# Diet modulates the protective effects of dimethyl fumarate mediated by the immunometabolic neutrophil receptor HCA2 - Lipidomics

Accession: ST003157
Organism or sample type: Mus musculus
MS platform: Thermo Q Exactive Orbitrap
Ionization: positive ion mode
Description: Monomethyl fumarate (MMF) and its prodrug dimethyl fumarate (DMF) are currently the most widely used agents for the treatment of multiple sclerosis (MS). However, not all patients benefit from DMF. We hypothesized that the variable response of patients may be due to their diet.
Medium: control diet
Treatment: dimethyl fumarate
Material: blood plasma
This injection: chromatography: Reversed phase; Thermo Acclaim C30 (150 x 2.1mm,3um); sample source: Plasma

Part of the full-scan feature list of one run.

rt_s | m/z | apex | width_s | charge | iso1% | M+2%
535 | 1991.403 | 8.7e6 | 10 | - | - | -
535 | 2382.179 | 8.7e6 | 13 | 1 | 86 | -
535 | 2372.700 | 7.7e6 | 10 | 1 | 88 | 40
535 | 1979.906 | 7.1e6 | 13 | 1 | 77 | 75
535 | 1572.098 | 6.4e6 | 10 | 1 | 116 | 60
535 | 1992.913 | 6.1e6 | 10 | - | - | -
535 | 1980.411 | 5.9e6 | 10 | - | - | -
535 | 2396.197 | 5.7e6 | 10 | - | - | -
535 | 1599.115 | 5.0e6 | 16 | 1 | 98 | -
535 | 569.539 | 2.2e6 | 20 | - | - | -
535 | 2351.684 | 1.8e6 | 13 | - | - | -
539 | 1562.110 | 9.6e6 | 20 | 1 | 146 | -
539 | 2333.181 | 6.5e6 | 20 | 1 | 105 | -
539 | 2332.677 | 5.2e6 | 20 | - | - | -
542 | 805.619 | 1.0e7 | 13 | 1 | 44 | -
542 | 1570.160 | 8.7e6 | 10 | - | - | -
542 | 1933.409 | 6.1e6 | 21 | - | - | -
542 | 2321.178 | 5.7e6 | 18 | - | - | -
545 | 2287.187 | 1.1e7 | 14 | - | - | -
545 | 2300.706 | 1.1e7 | 18 | - | - | -
545 | 705.588 | 7.7e6 | 18 | 1 | 36 | -
545 | 1148.843 | 5.4e6 | 15 | - | - | -
549 | 1556.094 | 9.7e6 | 14 | 2 | 189 | -
549 | 1527.115 | 7.4e6 | 18 | 2 | 195 | -
549 | 2308.678 | 7.3e6 | 21 | 2 | 207 | -
549 | 1916.896 | 6.4e6 | 15 | 2 | 271 | -
549 | 1542.589 | 5.1e6 | 14 | - | - | -
549 | 758.416 | 3.4e6 | 14 | - | - | -
549 | 2302.702 | 2.4e6 | 18 | - | - | -
553 | 1540.623 | 1.0e7 | 14 | 1 | 76 | -
553 | 1569.605 | 9.7e6 | 11 | - | - | -
553 | 1929.892 | 8.4e6 | 14 | 2 | 250 | -
553 | 1558.100 | 8.3e6 | 15 | 1 | 30 | -
553 | 1159.331 | 7.5e6 | 18 | 2 | 141 | -
553 | 2334.690 | 5.4e6 | 27 | 2 | 148 | -
553 | 1563.625 | 4.6e6 | 24 | - | - | -
553 | 1941.900 | 4.5e6 | 24 | 1 | 183 | -
553 | 2326.700 | 4.2e6 | 27 | - | - | -
553 | 796.521 | 3.9e6 | 23 | 1 | 42 | -
553 | 1922.415 | 3.0e6 | 18 | - | - | -
553 | 1582.104 | 2.5e6 | 27 | 2 | 96 | -
553 | 1936.887 | 2.0e6 | 24 | - | - | -
556 | 1956.415 | 1.1e7 | 10 | 1 | 102 | -
556 | 2348.702 | 1.1e7 | 17 | 1 | 85 | -
556 | 1955.912 | 9.2e6 | 10 | - | - | -
556 | 1172.337 | 8.7e6 | 16 | 2 | 172 | -
556 | 1957.917 | 6.8e6 | 21 | - | - | -
556 | 1619.183 | 6.0e6 | 10 | - | - | -
556 | 1968.920 | 5.7e6 | 10 | 2 | 120 | -
556 | 1161.349 | 4.0e6 | 14 | 2 | 134 | -
556 | 1576.129 | 3.3e6 | 12 | - | - | -
556 | 651.531 | 3.1e6 | 14 | - | - | -
556 | 1948.403 | 3.1e6 | 10 | - | - | -
556 | 1947.894 | 3.0e6 | 14 | - | - | -
556 | 1933.915 | 3.0e6 | 21 | 2 | 137 | -
556 | 1959.415 | 2.8e6 | 24 | 1 | 83 | -
556 | 1555.152 | 2.7e6 | 31 | - | - | -
556 | 1585.616 | 2.3e6 | 16 | - | - | -
556 | 1982.422 | 2.3e6 | 12 | - | - | -
556 | 2359.705 | 2.0e6 | 16 | 1 | 174 | -
556 | 769.562 | 1.5e6 | 12 | - | - | -
559 | 1185.344 | 7.5e6 | 12 | 2 | 106 | -
559 | 1550.117 | 6.7e6 | 20 | - | - | -
559 | 816.590 | 6.2e6 | 16 | 1 | 58 | -
559 | 1604.162 | 5.7e6 | 12 | 1 | 109 | -
559 | 1566.640 | 4.9e6 | 12 | - | - | -
559 | 577.519 | 4.7e6 | 9 | - | - | -
559 | 1576.624 | 2.5e6 | 12 | 2 | 302 | -
559 | 822.539 | 2.4e6 | 16 | - | - | -
559 | 1199.358 | 1.8e6 | 16 | - | - | -
562 | 625.518 | 8.3e6 | 16 | - | - | -
562 | 717.591 | 7.8e6 | 16 | 1 | 49 | -
562 | 846.597 | 7.0e6 | 16 | 1 | 52 | -
562 | 874.555 | 5.4e6 | 12 | - | - | -
562 | 842.566 | 4.5e6 | 12 | - | - | -
562 | 1600.132 | 2.4e6 | 12 | - | - | -
562 | 1633.118 | 2.2e6 | 24 | 1 | 58 | -
565 | 842.627 | 7.1e6 | 13 | 1 | 57 | -
565 | 848.537 | 6.0e6 | 12 | 1 | 47 | -
565 | 1615.144 | 2.2e6 | 23 | - | - | -
565 | 1603.144 | 1.3e6 | 12 | - | - | -
568 | 1559.172 | 1.1e7 | 11 | 1 | 92 | -
572 | 575.502 | 1.1e7 | 15 | 1 | 40 | -
572 | 1535.172 | 9.3e6 | 15 | - | - | -
572 | 1549.190 | 9.0e6 | 12 | - | - | -
572 | 1662.152 | 6.5e6 | 18 | - | - | -
572 | 1587.206 | 5.3e6 | 15 | 1 | 71 | -
572 | 1548.193 | 2.2e6 | 18 | - | - | -
572 | 1668.108 | 1.3e6 | 28 | - | - | -
576 | 1618.174 | 1.0e7 | 18 | 1 | 86 | 52
576 | 1695.134 | 8.4e6 | 14 | 1 | 104 | 82
576 | 1576.163 | 6.7e6 | 18 | 1 | 86 | 48
576 | 1645.115 | 5.0e6 | 21 | 1 | 108 | -
576 | 2678.707 | 4.8e6 | 11 | - | - | -
576 | 1499.173 | 4.7e6 | 11 | - | - | -
576 | 1617.162 | 4.6e6 | 28 | - | - | -
576 | 751.599 | 4.5e6 | 15 | - | - | -
576 | 341.304 | 2.8e6 | 14 | - | - | -
576 | 1639.158 | 2.4e6 | 18 | - | - | -
576 | 2661.672 | 1.3e6 | 11 | - | - | -
576 | 1504.129 | 1.2e6 | 18 | - | - | -
576 | 2548.687 | 9.0e5 | 14 | - | - | -
580 | 1551.152 | 7.2e6 | 14 | 1 | 54 | -
580 | 601.519 | 7.1e6 | 18 | 1 | 44 | -
580 | 1519.180 | 5.9e6 | 10 | 1 | 93 | -
580 | 1796.096 | 5.3e6 | 14 | 1 | 98 | 52
580 | 860.616 | 5.3e6 | 21 | 1 | 57 | -
580 | 1533.101 | 5.1e6 | 10 | - | - | -
580 | 1693.123 | 4.3e6 | 18 | 1 | 89 | -
580 | 1603.181 | 4.3e6 | 14 | - | - | -
580 | 1530.145 | 3.7e6 | 14 | 1 | 98 | -
580 | 1501.111 | 3.4e6 | 21 | - | - | -
580 | 1495.146 | 2.2e6 | 14 | 1 | 104 | -
580 | 2581.686 | 1.5e6 | 18 | - | - | -
580 | 747.601 | 1.2e6 | 10 | - | - | -
583 | 632.523 | 4.8e6 | 10 | - | - | -
583 | 931.523 | 2.3e6 | 21 | - | - | -
583 | 615.499 | 1.8e6 | 13 | 1 | 56 | -
583 | 597.485 | 1.6e6 | 13 | - | - | -
583 | 1819.086 | 1.6e6 | 14 | - | - | -
583 | 1525.191 | 1.6e6 | 18 | 1 | 80 | -
583 | 1653.130 | 1.6e6 | 10 | - | - | -
583 | 1655.135 | 9.2e5 | 17 | - | - | -
586 | 830.564 | 9.6e6 | 34 | 1 | 52 | -
586 | 788.556 | 7.1e6 | 16 | 1 | 54 | -
586 | 774.544 | 6.4e6 | 13 | 1 | 33 | -
586 | 1556.165 | 4.1e6 | 17 | 1 | 86 | -
586 | 692.558 | 3.5e6 | 16 | 1 | 50 | -
586 | 840.587 | 2.7e6 | 13 | - | - | -
586 | 1715.100 | 1.3e6 | 13 | 1 | 101 | -
586 | 743.608 | 1.2e6 | 16 | - | - | -
586 | 1564.129 | 1.1e6 | 13 | 1 | 105 | -
586 | 769.551 | 8.3e5 | 31 | - | - | -
586 | 1598.134 | 7.4e5 | 16 | - | - | -
586 | 1540.121 | 5.1e5 | 13 | - | - | -
590 | 1580.164 | 5.8e6 | 16 | 1 | 88 | 63
590 | 1606.178 | 3.0e6 | 16 | 1 | 89 | -
590 | 1647.134 | 2.7e6 | 28 | 1 | 110 | 57
590 | 814.571 | 2.6e6 | 20 | 1 | 58 | -
590 | 1659.143 | 2.4e6 | 16 | 1 | 104 | 64
590 | 1727.123 | 2.1e6 | 13 | - | - | -
590 | 1669.120 | 2.0e6 | 35 | - | - | -
590 | 1743.142 | 1.9e6 | 13 | - | - | -
590 | 1683.136 | 1.8e6 | 20 | 1 | 134 | -
590 | 637.481 | 1.6e6 | 16 | - | - | -
590 | 1628.159 | 1.6e6 | 10 | - | - | -
590 | 828.548 | 1.1e6 | 32 | 1 | 66 | -
590 | 1773.102 | 8.8e5 | 14 | - | - | -
590 | 1667.108 | 7.8e5 | 24 | - | - | -
590 | 1621.118 | 6.8e5 | 14 | 1 | 132 | -
593 | 863.563 | 8.1e6 | 14 | 1 | 55 | 16
593 | 885.546 | 7.8e6 | 14 | 1 | 77 | -
593 | 829.618 | 6.9e6 | 14 | 1 | 54 | 16
593 | 844.583 | 3.3e6 | 19 | 1 | 54 | -
593 | 874.555 | 3.2e6 | 35 | 1 | 48 | -
593 | 804.552 | 3.0e6 | 36 | - | - | -
593 | 907.528 | 2.9e6 | 16 | - | - | -
593 | 796.662 | 1.4e6 | 14 | - | - | -
593 | 1691.105 | 1.1e6 | 16 | - | - | -
593 | 1681.125 | 1.1e6 | 13 | - | - | -
596 | 1469.013 | 3.8e6 | 12 | 1 | 106 | 48
596 | 1481.013 | 2.5e6 | 10 | - | - | -
596 | 1447.028 | 2.3e6 | 12 | 1 | 82 | 48
596 | 812.543 | 1.1e6 | 16 | - | - | -
596 | 1473.042 | 1.0e6 | 12 | 1 | 85 | -
596 | 1483.014 | 1.0e6 | 12 | - | - | -
596 | 1299.928 | 1.0e6 | 10 | - | - | -
596 | 942.539 | 5.7e5 | 13 | - | - | -
600 | 750.544 | 8.6e6 | 34 | 1 | 51 | -
600 | 570.547 | 7.6e6 | 16 | 1 | 48 | -
600 | 721.507 | 7.3e6 | 12 | - | - | -
600 | 682.539 | 7.0e6 | 16 | 1 | 48 | -
600 | 687.495 | 6.3e6 | 12 | 1 | 53 | -
600 | 722.503 | 5.8e6 | 12 | - | - | -
600 | 701.409 | 4.7e6 | 16 | 1 | 55 | -
600 | 439.203 | 3.7e6 | 12 | - | - | -
600 | 726.462 | 3.7e6 | 12 | 1 | 46 | -
600 | 651.535 | 3.6e6 | 16 | 1 | 47 | -
600 | 844.621 | 3.1e6 | 16 | 1 | 51 | -
600 | 1438.041 | 2.2e6 | 12 | 1 | 97 | -
600 | 1442.997 | 1.8e6 | 12 | 1 | 97 | -
600 | 867.583 | 1.8e6 | 12 | - | - | -
600 | 667.443 | 1.7e6 | 12 | - | - | -
600 | 1495.027 | 1.3e6 | 16 | 1 | 110 | -
600 | 767.542 | 1.1e6 | 12 | - | - | -
600 | 850.558 | 9.0e5 | 15 | - | - | -
600 | 872.539 | 8.4e5 | 19 | - | - | -
600 | 767.629 | 8.3e5 | 12 | - | - | -
600 | 848.614 | 4.5e5 | 23 | - | - | -
602 | 665.513 | 2.3e6 | 12 | - | - | -
602 | 609.523 | 2.1e6 | 12 | 1 | 47 | -
602 | 886.631 | 1.7e6 | 15 | 1 | 57 | -
602 | 848.535 | 1.3e6 | 22 | 1 | 36 | -
605 | 1457.012 | 4.0e6 | 12 | 1 | 97 | 50
605 | 764.558 | 3.7e6 | 16 | 1 | 41 | -
605 | 858.559 | 2.4e6 | 12 | 1 | 47 | -
605 | 1435.031 | 1.8e6 | 9 | 1 | 89 | 40
605 | 768.664 | 1.4e6 | 16 | - | - | -
605 | 776.558 | 1.0e6 | 28 | 1 | 50 | -
609 | 718.575 | 8.4e6 | 33 | 1 | 45 | 11
